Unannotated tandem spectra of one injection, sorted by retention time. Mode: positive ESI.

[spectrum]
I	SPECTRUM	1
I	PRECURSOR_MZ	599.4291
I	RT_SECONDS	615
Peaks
219.0469,12
309.2079,9
310.2124,14
311.2158,3
341.1959,6
343.2151,2
499.3718,6
529.4163,4
531.4341,10
537.4258,3
539.4089,3
539.4346,3
555.4341,3
581.4161,15
582.4192,4
582.4713,2
596.4487,35
597.4483,100

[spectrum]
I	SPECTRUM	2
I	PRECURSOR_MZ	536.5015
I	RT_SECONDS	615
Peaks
94.0371,4
250.2395,9
256.2497,4
262.2396,100
263.2427,21
264.2477,2
280.2512,17
281.2547,4
518.4890,2

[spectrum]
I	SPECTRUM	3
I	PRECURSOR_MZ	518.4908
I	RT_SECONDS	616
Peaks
83.0559,2
94.0369,5
95.0569,3
97.0720,2
133.0769,4
250.2387,7
256.2510,3
262.2394,100
263.2426,19
264.2491,2
280.2508,14
281.2543,4
515.3542,5
515.4106,5
516.3531,3
516.4052,2

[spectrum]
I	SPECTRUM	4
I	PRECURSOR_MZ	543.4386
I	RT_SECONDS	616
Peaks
95.0581,9
149.0743,14
149.1105,8
165.0708,100
166.0733,9
175.0920,9
177.0697,9
179.1246,23
189.0730,9
191.0873,13
203.0882,23
205.1028,17
231.1234,19
287.1896,15
303.2205,10
305.2369,8
541.4574,72
543.4367,15

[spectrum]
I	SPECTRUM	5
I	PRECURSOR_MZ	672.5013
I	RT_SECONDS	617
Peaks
150.0660,2
218.1364,4
284.1853,4
339.1855,2
352.2533,37
353.2549,9
354.2629,4
416.2546,62
417.2557,15
418.2554,5
533.4532,2
608.5016,28
609.5060,12
610.5085,3
669.4791,4
669.5600,2
670.5372,4
672.5004,100

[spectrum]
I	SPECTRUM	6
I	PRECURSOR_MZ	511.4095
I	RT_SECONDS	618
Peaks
84.9998,1
95.0583,1
109.0750,1
123.0183,1
131.0611,1
144.0722,1
149.1076,1
181.0621,1
256.2485,3
283.2535,2
356.3705,1
453.3868,1
508.5794,2
509.2293,1
509.2597,1
509.3944,21
509.5781,2
511.4093,100

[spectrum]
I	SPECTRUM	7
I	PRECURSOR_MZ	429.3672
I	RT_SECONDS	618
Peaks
135.0558,6
149.0747,16
163.0914,17
165.0700,100
166.0744,5
175.0950,10
177.0710,19
187.0925,5
191.0893,22
192.0946,6
205.1042,13
215.1294,6
219.1238,15
367.1801,27
368.1842,6
427.2007,24
427.2962,13
429.3659,15

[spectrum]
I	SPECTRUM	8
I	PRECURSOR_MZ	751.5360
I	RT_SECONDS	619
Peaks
184.0514,2
239.2227,2
307.2908,1
311.2462,1
313.2654,2
361.2646,7
362.2715,1
383.3602,1
392.2861,1
495.2892,6
496.2986,2
497.3046,18
498.3080,4
580.4378,1
581.4496,3
748.5615,2
749.5458,3
751.5353,100

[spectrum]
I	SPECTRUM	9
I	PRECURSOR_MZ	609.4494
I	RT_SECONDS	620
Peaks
133.0778,1
147.0944,1
296.3192,1
341.1965,1
352.3824,1
353.2001,22
354.2026,4
355.2168,1
551.4421,1
606.4774,1
607.4641,2
607.5236,1
609.4481,100

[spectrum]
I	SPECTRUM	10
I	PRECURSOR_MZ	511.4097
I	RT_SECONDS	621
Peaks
84.9979,1
99.0535,1
107.0598,1
147.0936,1
226.2034,2
235.1137,1
254.2341,8
255.2363,3
256.2477,5
282.2675,7
283.2524,4
310.3026,1
356.3764,3
508.5815,3
509.2699,2
509.3914,19
509.5967,2
511.4089,100

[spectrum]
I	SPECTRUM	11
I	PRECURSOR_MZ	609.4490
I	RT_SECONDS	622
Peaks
353.1999,23
354.2038,5
355.2097,1
607.4653,1
609.4483,100

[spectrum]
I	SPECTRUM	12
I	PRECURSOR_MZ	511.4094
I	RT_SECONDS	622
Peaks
123.0166,2
129.0470,1
223.0793,1
227.0782,1
254.2343,5
256.2553,3
263.1090,1
281.2841,1
282.2672,4
283.2513,4
293.1327,1
356.3812,5
357.3841,2
508.5781,4
509.2602,2
509.3877,6
509.5922,2
511.4092,100

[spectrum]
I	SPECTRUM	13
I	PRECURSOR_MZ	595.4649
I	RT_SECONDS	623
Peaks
107.0587,1
151.0899,1
159.0947,3
161.1112,1
173.1143,2
310.3019,2
325.2043,14
326.2055,2
339.1808,3
339.2167,2
341.1989,2
341.2377,1
343.2148,2
357.1968,1
592.6688,4
593.4552,4
593.6765,3
595.4680,100

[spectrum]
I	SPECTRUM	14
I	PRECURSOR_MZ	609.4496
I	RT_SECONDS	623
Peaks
107.0594,2
149.1099,1
159.0957,2
225.1481,1
238.0919,2
253.1797,1
296.3199,2
341.1951,1
352.3896,1
353.2002,32
354.2041,8
355.2143,6
549.4249,4
550.4336,3
592.5980,1
607.3445,1
607.4601,10
609.4498,100

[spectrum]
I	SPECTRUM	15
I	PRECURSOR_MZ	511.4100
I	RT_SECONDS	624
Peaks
111.0893,2
119.0604,2
128.0850,4
133.0777,3
181.0627,2
221.1030,2
223.0800,2
254.2335,6
256.2512,9
282.2696,3
283.2536,5
356.3786,9
357.3836,2
508.5776,7
509.2375,3
509.3929,4
509.5785,6
511.4087,100

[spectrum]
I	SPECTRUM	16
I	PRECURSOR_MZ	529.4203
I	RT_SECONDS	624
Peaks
93.0417,3
137.0368,2
194.1732,3
212.1481,5
215.0900,3
242.1759,2
271.1548,6
275.1899,3
276.2586,3
287.2347,2
301.2041,6
527.2419,2
527.2783,3
527.4012,12
529.4208,100

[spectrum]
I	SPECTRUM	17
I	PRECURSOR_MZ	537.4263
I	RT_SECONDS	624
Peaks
119.0641,8
135.0937,7
185.1145,6
250.2388,9
256.2489,9
262.2423,29
263.2447,7
264.2516,7
282.2660,30
299.2952,6
309.0963,7
426.7960,10
497.2746,6
499.2688,8
534.4468,9
535.2877,7
535.4076,20
537.4263,100

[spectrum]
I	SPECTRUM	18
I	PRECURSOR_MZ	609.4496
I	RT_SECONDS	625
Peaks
105.0434,2
109.0728,2
133.0780,2
145.0797,3
157.0804,2
159.0963,3
171.0972,2
173.1093,2
183.0998,2
225.1479,3
341.2016,5
342.2029,2
353.2008,31
354.2047,7
355.2149,2
607.4287,3
607.4688,3
609.4500,100

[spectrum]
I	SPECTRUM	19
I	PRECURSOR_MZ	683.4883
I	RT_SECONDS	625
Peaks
85.0004,5
323.2225,4
339.2274,4
367.2166,12
368.2219,6
383.2493,9
399.2431,28
421.2834,4
422.2914,4
427.2402,38
428.2427,11
622.5359,5
623.4599,6
680.4768,4
680.5150,5
680.5812,4
681.5188,10
683.4890,100

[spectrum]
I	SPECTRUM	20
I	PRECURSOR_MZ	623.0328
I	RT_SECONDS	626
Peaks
84.9995,9
307.1910,7
331.9463,9
353.1976,11
367.2148,9
369.2317,7
393.9615,15
413.9706,8
415.9658,10
455.9826,15
475.9896,16
477.9858,29
540.0048,75
541.0076,11
558.0159,26
563.4394,10
621.4430,10
623.0317,100

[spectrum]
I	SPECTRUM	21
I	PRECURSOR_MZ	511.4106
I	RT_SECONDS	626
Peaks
95.0585,1
105.0426,2
109.0746,1
209.0592,1
235.1914,1
254.2328,3
256.2494,7
281.2859,1
283.2548,7
327.3220,2
356.3810,4
508.2127,1
508.5855,5
509.2527,2
509.3105,2
509.4063,1
509.5823,1
511.4100,100

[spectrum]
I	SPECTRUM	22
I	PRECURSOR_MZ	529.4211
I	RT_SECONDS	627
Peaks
93.0409,1
95.0583,1
107.0583,1
119.0625,1
133.0786,1
256.2512,1
264.2590,1
275.1791,1
276.2563,3
283.2522,1
294.2664,1
403.3077,2
429.3243,2
443.3397,1
490.4602,1
513.4233,2
527.4041,1
529.4208,100

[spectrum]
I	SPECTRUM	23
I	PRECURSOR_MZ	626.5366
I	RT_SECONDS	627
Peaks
84.9984,21
109.0750,5
297.1936,5
311.2094,12
339.2519,5
341.1992,5
353.2005,4
367.2176,14
541.0085,5
563.4437,22
564.4424,8
565.4516,7
623.0338,23
623.4639,83
624.0372,5
624.4690,49
624.5190,34
626.5363,100

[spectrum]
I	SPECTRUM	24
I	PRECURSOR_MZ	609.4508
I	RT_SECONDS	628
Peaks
133.0773,24
145.0774,15
147.0950,17
157.0807,15
159.0959,34
171.0982,21
173.1113,15
175.1271,16
211.1303,29
225.1527,18
267.1972,100
284.2257,30
285.2083,23
325.2027,55
326.2361,18
341.1979,17
353.2017,19
607.4625,31

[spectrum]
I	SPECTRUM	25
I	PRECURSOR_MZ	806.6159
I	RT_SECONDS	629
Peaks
184.0535,1
496.3221,1
738.5787,1
803.6176,1
806.6151,100

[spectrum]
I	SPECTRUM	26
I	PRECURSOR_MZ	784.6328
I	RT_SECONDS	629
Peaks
259.2278,18
260.2332,5
276.2557,100
277.2590,26
294.2685,15
328.3102,18
329.3148,5
394.3625,5
424.3737,17
425.3774,5
586.5549,33
587.5594,16
588.5657,9
589.5740,4
604.5680,18
605.5673,9
766.6235,14
767.6233,7

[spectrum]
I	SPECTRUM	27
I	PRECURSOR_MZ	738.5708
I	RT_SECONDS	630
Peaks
136.0504,1
146.9881,1
315.1852,1
358.2993,21
359.3038,5
360.3120,2
407.2789,2
408.2841,3
482.3233,25
483.3260,8
484.3223,2
614.5474,32
615.5511,12
616.5550,3
663.5249,3
664.5305,4
665.5268,1
738.5699,100

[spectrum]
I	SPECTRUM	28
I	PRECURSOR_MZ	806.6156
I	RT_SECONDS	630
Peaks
184.0523,1
496.3153,1
615.5541,1
738.5705,4
739.5732,2
740.5857,1
803.6168,1
806.6155,100

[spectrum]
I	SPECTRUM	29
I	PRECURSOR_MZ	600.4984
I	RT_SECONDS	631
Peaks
109.0750,15
121.0770,19
133.0773,16
147.0945,33
159.0964,21
163.0540,100
173.1122,17
177.0716,53
191.0880,21
197.1146,14
225.1497,22
253.1797,47
281.1772,35
299.1871,63
343.2151,20
429.3248,23
597.4537,24
598.4790,27

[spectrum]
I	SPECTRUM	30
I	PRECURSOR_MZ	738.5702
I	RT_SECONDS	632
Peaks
136.0498,1
146.9867,1
315.1850,1
358.3012,21
359.3040,4
360.3139,3
407.2785,2
408.2820,2
482.3238,25
483.3281,9
484.3264,3
614.5478,36
615.5528,14
616.5574,3
663.5261,3
664.5291,3
665.5350,1
738.5701,100

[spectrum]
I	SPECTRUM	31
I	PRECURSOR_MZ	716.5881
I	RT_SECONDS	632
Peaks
150.0363,5
168.0484,21
336.3175,100
337.3199,24
338.3240,3
460.3391,15
461.3467,3
714.5577,3

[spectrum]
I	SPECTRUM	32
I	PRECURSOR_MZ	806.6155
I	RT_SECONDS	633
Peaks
135.0921,1
165.0711,1
184.0557,3
226.9401,1
333.1588,3
358.2971,1
428.3678,2
482.3275,2
614.5442,7
615.5605,1
738.5722,25
739.5780,15
740.5688,3
741.5793,1
786.6107,1
803.6218,5
804.6291,4
806.6145,100

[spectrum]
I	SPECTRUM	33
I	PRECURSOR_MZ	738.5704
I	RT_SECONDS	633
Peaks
136.0513,2
184.0540,2
315.1812,4
358.3000,21
359.3021,6
360.3126,3
407.2796,2
408.2844,2
482.3234,28
483.3299,10
614.5504,33
615.5542,14
616.5532,4
663.5222,5
664.5335,7
665.5316,2
735.5082,2
738.5704,100

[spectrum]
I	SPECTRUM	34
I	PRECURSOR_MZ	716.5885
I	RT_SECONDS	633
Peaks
150.0362,7
161.1111,3
168.0498,15
184.0547,4
336.3168,100
337.3199,27
338.3235,3
428.3699,2
460.3381,14
461.3440,3
592.5622,7
713.5492,6
714.5570,4

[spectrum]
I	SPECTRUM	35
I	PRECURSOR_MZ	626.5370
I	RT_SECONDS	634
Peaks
84.9994,13
209.1713,4
311.2151,8
353.1956,7
354.2033,5
367.2184,14
369.2315,4
541.0045,4
560.5000,43
561.5042,12
563.4405,4
565.4586,6
623.0323,37
623.4634,61
624.0336,10
624.4677,44
624.5210,18
626.5375,100

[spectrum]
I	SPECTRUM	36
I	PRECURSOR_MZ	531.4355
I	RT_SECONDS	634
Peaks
140.0923,4
147.0942,5
164.0595,4
252.2242,4
275.1822,5
283.2518,5
429.3259,15
430.3337,9
445.3569,4
511.4091,33
512.4086,19
528.4290,5
529.2611,5
529.3582,7
529.4221,100
529.4810,7
529.5657,5
531.4347,56

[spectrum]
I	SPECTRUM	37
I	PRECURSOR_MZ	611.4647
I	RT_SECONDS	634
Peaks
147.0947,1
159.0949,1
296.3205,1
325.2073,1
352.3849,2
355.2151,17
356.2201,5
357.2278,3
357.2708,1
359.2249,1
375.2829,2
592.6021,1
595.4999,1
608.4683,2
608.6736,4
609.4810,8
609.6724,2
611.4644,100

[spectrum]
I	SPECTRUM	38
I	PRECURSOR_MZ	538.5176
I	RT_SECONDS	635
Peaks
252.2547,11
253.2588,2
256.2516,2
264.2553,100
265.2587,22
282.2671,17
283.2713,4

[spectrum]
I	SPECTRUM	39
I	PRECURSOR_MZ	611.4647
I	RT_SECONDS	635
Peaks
95.0565,1
282.2658,1
296.3209,1
323.1360,1
325.1995,1
340.3107,1
341.1980,1
355.2150,22
356.2194,6
357.1929,1
357.2303,3
375.2811,1
592.6014,1
596.5070,1
608.6664,3
609.4791,8
609.6682,3
611.4637,100

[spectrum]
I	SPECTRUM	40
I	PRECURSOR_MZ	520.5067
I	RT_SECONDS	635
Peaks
252.2543,17
253.2610,3
256.2504,5
264.2554,100
265.2575,22
282.2679,19
283.2676,3
518.4627,3

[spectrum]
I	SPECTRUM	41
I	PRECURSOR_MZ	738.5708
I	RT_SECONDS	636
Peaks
184.0533,8
315.1809,15
333.1933,5
358.3002,20
361.2615,7
407.2782,5
482.3234,24
483.3240,7
614.5471,35
615.5510,19
616.5479,5
663.5206,6
664.5260,6
665.5359,5
723.5722,4
735.5117,5
735.5757,5
738.5692,100

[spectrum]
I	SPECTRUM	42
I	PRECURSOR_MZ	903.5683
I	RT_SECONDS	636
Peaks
503.2415,11
504.2450,4
521.2516,9
537.2461,14
538.2554,38
539.2610,12
565.2424,29
566.2469,13
581.2737,10
607.2534,19
608.2577,7
624.2581,10
625.2659,100
626.2704,38
627.2749,9
885.5590,26
886.5609,15
903.5694,77

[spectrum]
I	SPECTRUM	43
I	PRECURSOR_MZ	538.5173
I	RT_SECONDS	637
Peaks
252.2556,11
256.2496,3
264.2552,100
265.2579,26
282.2671,22
283.2724,4
536.4137,3
536.6111,8

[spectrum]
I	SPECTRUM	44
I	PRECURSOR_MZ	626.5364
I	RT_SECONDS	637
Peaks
84.9993,23
95.0580,5
99.0164,8
297.1933,5
311.2126,15
367.2157,10
368.2159,5
369.2312,7
371.2478,5
560.4974,11
565.4575,6
567.4716,5
623.0312,32
623.4655,39
624.0323,18
624.4660,26
624.5197,23
626.5363,100

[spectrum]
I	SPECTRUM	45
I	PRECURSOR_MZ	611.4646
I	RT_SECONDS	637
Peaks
107.0585,17
133.0774,11
145.0789,10
159.0970,7
175.1290,7
199.1300,7
211.1305,7
267.2021,7
325.2050,100
326.2084,23
355.2190,8
357.2288,12
359.2175,7
608.4727,9
608.6678,20
609.4837,94
609.6755,14
611.4651,38

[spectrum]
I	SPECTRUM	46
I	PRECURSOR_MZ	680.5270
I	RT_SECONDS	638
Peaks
325.2024,8
326.2073,2
360.2774,13
361.2824,4
362.2963,6
383.2534,2
399.2442,11
400.2469,3
424.2812,33
425.2844,11
609.4849,9
610.4864,3
616.5267,28
617.5305,12
618.5317,3
677.5329,5
678.5630,2
680.5262,100

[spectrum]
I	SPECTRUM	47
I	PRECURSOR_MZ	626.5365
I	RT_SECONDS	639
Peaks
85.0000,17
99.0171,10
144.0759,6
297.1963,8
311.2124,8
312.2136,5
369.2330,26
370.2349,8
559.4645,5
565.4529,9
569.4795,6
606.6237,5
623.0314,38
623.4660,23
624.0358,8
624.4693,15
624.5192,22
626.5362,100

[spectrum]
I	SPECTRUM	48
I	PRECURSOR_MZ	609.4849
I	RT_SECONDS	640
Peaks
79.0239,5
105.0449,4
107.0592,19
121.0751,3
133.0776,4
145.0794,4
147.0948,5
151.0891,3
159.0960,7
173.1128,4
211.1314,4
267.1966,5
307.1958,4
325.2040,100
326.2066,25
357.2321,7
607.4686,5
609.4841,67

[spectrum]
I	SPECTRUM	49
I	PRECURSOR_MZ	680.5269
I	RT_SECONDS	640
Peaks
325.2032,7
326.2060,3
360.2788,15
361.2849,4
362.2957,4
424.2788,30
425.2823,10
426.2822,3
515.4401,3
609.4803,13
610.4864,6
616.5274,30
617.5291,15
618.5386,3
677.5355,7
678.4807,3
678.5305,4
680.5278,100

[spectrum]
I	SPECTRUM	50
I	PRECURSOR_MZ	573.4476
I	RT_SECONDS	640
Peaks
93.0426,3
95.0592,3
137.0730,4
179.1230,21
193.1363,4
196.0770,3
286.2238,8
331.2550,7
332.2621,5
349.2708,4
500.3675,3
513.4180,8
515.4373,7
516.4451,3
570.4971,50
570.6095,3
571.4926,22
573.4465,100

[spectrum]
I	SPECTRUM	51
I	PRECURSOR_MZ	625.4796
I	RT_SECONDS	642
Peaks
84.9989,3
192.0944,2
309.2064,3
311.2125,3
369.2317,33
370.2354,8
393.9624,2
455.9825,2
475.9956,2
477.9858,4
540.0046,10
558.0179,2
565.4621,10
566.4614,4
622.0282,69
623.0297,17
623.4628,6
625.4799,100

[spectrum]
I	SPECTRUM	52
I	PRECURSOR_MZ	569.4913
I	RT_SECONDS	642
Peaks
81.0401,8
95.0572,8
109.0765,5
121.0770,2
123.0929,5
135.0927,3
149.1117,3
163.1289,2
179.1240,46
180.1257,9
193.1412,3
219.1935,3
331.2531,18
332.2580,6
333.2687,9
349.2664,10
350.2671,3
569.4917,100

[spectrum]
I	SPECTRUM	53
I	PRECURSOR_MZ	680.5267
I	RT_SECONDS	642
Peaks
360.2792,18
361.2770,3
362.3024,3
424.2802,28
425.2823,9
515.4399,5
545.4932,3
591.4770,5
609.4838,12
610.4877,6
613.5352,4
616.5272,33
617.5309,14
677.4611,6
677.5393,10
678.4520,4
678.5647,5
680.5258,100

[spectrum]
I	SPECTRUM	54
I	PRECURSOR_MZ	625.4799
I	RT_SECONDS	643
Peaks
84.9996,2
99.0161,1
369.2339,5
370.2345,1
393.9678,1
455.9815,1
475.9871,1
477.9831,3
540.0064,5
541.0105,1
558.0132,1
565.4583,12
566.4605,5
567.4641,2
622.0303,33
623.0302,8
623.4598,5
625.4803,100

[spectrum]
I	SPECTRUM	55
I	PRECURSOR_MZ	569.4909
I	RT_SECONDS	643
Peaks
81.0403,6
95.0582,7
109.0751,5
121.0771,3
123.0554,3
123.0928,3
135.0937,4
179.1233,40
180.1271,7
219.1928,3
331.2530,15
332.2578,5
333.2683,8
334.2750,3
349.2634,15
350.2673,3
513.4297,3
569.4902,100

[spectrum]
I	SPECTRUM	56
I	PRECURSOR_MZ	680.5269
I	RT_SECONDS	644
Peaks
360.2799,8
361.2817,5
362.2957,9
422.2990,4
424.2797,37
425.2831,6
513.4271,7
591.4734,7
609.4894,15
610.4879,15
613.5283,6
616.5272,28
617.5328,8
618.5383,6
677.4494,5
677.5356,21
678.5362,14
680.5279,100

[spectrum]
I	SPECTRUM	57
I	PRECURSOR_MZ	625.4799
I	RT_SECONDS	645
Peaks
85.0000,6
99.0167,2
311.2101,5
393.9625,3
455.9846,3
477.9826,6
478.9826,2
540.0037,16
558.0114,4
559.4713,3
563.4468,2
565.4578,13
566.4587,4
567.4669,2
622.0275,100
623.0323,23
623.4674,8
625.4807,71

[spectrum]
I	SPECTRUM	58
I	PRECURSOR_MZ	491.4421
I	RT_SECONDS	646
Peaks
81.0408,12
83.0562,8
85.0713,25
107.0591,15
113.0695,66
114.0739,9
133.0776,9
135.0925,11
141.1047,15
147.0943,9
165.1071,59
167.1228,11
179.1216,10
217.1781,30
235.1907,46
253.2023,100
254.2061,16
489.3036,9

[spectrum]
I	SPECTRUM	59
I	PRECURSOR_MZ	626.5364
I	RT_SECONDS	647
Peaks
84.9987,13
95.0575,3
109.0753,2
144.0794,3
239.2206,4
297.1945,3
311.2115,10
312.2130,3
339.2444,2
369.2360,5
563.4462,4
564.4490,3
565.4532,3
623.0294,7
623.5029,18
624.0262,2
624.5152,17
626.5347,100

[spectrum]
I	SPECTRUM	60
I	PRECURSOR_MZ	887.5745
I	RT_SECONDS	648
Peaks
531.2371,11
532.2413,4
548.2407,3
549.2478,8
550.2519,2
559.2325,9
560.2360,3
591.2598,100
592.2625,41
593.2666,8
608.2625,13
609.2704,46
610.2739,19
611.2770,4
869.5621,10
870.5651,7
885.5587,2
887.5737,25

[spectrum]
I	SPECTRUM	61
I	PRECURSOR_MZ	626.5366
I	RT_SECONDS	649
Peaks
84.9993,18
144.0797,3
209.1724,4
257.2361,3
297.1949,3
311.2117,12
312.2117,3
339.2440,3
369.2333,5
370.2861,3
563.4426,5
564.4429,2
565.4493,3
623.0363,6
623.4968,15
624.0314,4
624.5134,18
626.5357,100

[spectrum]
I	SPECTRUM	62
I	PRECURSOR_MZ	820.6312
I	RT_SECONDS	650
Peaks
104.0785,1
146.9598,1
184.0533,1
327.1826,1
333.1589,1
355.1827,1
390.3346,1
513.4160,1
635.5447,1
640.5678,1
759.5313,2
760.5364,1
817.5726,2
818.6067,2
820.6324,100

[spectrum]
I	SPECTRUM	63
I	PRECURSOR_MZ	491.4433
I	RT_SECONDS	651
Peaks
81.0039,9
81.0410,6
83.0576,4
85.0709,5
95.0218,6
95.0573,4
97.0356,5
109.0743,6
113.0707,5
123.0912,4
147.0951,6
151.0903,11
165.1072,19
166.1086,4
179.1252,5
235.1903,100
236.1937,22
253.2028,11

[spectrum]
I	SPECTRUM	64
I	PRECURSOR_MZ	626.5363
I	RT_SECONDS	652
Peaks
84.9993,16
99.0171,8
144.0793,5
191.1621,3
307.1927,9
311.2094,12
312.2130,3
367.2147,4
371.2456,8
562.5156,3
563.4400,43
564.4442,19
565.4562,4
567.4656,3
623.0320,13
623.4644,71
624.4684,58
626.5353,100

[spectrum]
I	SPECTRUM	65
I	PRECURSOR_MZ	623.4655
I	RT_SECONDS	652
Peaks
84.9983,8
99.0161,4
109.0746,4
200.1467,7
307.1924,9
311.2115,13
393.9604,9
413.9712,4
455.9799,5
475.9908,7
477.9804,9
540.0022,34
541.0005,3
558.0154,8
563.4412,40
564.4462,18
565.4630,3
623.4651,100

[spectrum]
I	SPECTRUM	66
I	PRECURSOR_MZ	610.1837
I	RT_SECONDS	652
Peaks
73.0163,9
149.0223,21
167.0347,10
221.0681,23
239.0806,36
240.0806,9
266.9863,12
281.0401,20
284.9980,39
299.0511,41
300.0504,10
355.0618,100
356.0623,37
357.0606,25
400.9774,11
415.0316,11
418.9890,14
608.6655,10

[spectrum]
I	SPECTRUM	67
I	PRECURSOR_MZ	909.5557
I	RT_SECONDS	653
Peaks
511.2430,4
537.2252,27
538.2247,11
555.2349,22
556.2399,9
557.2317,3
581.2176,13
582.2182,6
587.2643,18
588.2657,6
613.2424,19
614.2483,7
630.2387,3
631.2532,100
632.2552,42
633.2587,6
634.2614,3
909.5547,87

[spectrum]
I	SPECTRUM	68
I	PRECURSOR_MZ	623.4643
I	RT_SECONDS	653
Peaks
84.9989,23
196.1519,14
200.1452,28
299.1833,12
311.2105,26
331.9434,16
367.2169,27
368.2182,14
393.9650,21
413.9668,17
415.9655,30
455.9803,20
475.9887,23
477.9827,41
540.0034,100
541.0012,12
558.0170,25
623.4648,99

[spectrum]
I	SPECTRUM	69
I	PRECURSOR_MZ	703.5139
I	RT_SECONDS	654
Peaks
97.0715,2
147.0947,4
181.0307,2
255.2014,2
293.0854,2
311.2630,2
400.3336,2
409.3760,4
416.2514,3
479.2553,3
591.3853,14
592.3877,10
593.3995,2
645.5562,2
700.5024,2
700.5739,4
701.5398,11
703.5123,100

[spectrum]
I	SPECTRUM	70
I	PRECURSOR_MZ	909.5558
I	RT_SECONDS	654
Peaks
511.2466,4
537.2253,35
538.2295,10
555.2353,25
556.2374,10
571.2258,2
572.2325,3
581.2146,14
582.2173,7
587.2651,19
588.2643,8
599.2243,3
613.2425,20
614.2479,9
631.2529,100
632.2544,43
633.2586,10
909.5554,88

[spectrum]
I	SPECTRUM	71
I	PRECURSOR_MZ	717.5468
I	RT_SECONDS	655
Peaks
104.0808,3
109.0733,3
132.0759,2
133.0825,2
135.0957,3
349.1901,100
350.1930,20
351.1945,3
369.3403,3
428.3623,6
589.4461,5
714.5280,12
715.0303,6
715.5550,9
717.5448,98

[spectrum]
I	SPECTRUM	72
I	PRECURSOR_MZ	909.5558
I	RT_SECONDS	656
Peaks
511.2429,5
513.2254,2
537.2247,25
538.2292,10
539.2273,3
555.2359,22
556.2385,9
569.2530,2
581.2144,16
582.2230,4
587.2611,16
588.2645,5
613.2423,21
614.2482,9
631.2528,100
632.2557,44
633.2619,8
909.5545,96

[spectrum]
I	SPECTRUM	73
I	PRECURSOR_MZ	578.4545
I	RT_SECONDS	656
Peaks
196.0766,100
197.0800,11
323.1895,2
575.3989,2
578.4547,60

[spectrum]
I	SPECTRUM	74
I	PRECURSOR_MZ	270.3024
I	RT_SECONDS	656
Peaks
137.0769,2
145.0763,4
184.1866,8
186.2023,34
187.2088,5
226.2359,13
227.2365,4
270.3026,100

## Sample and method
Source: Sarcophyton glaucum
Mass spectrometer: maXis
Material: soft coral crude extract
Method: C18 reverse phase, ESI positive, maXis
Latitude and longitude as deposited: 7.08 N, 134.26 E
Extract: dichloromethane-methanol (1:1)
Strain: S. glaucum clade D
Setting: Turtle Cove
Study: Sarcophyton coral samples from Palau
Tags: Sarcophyton, cembrane, cembranoid, terpene, diterpene, Palau
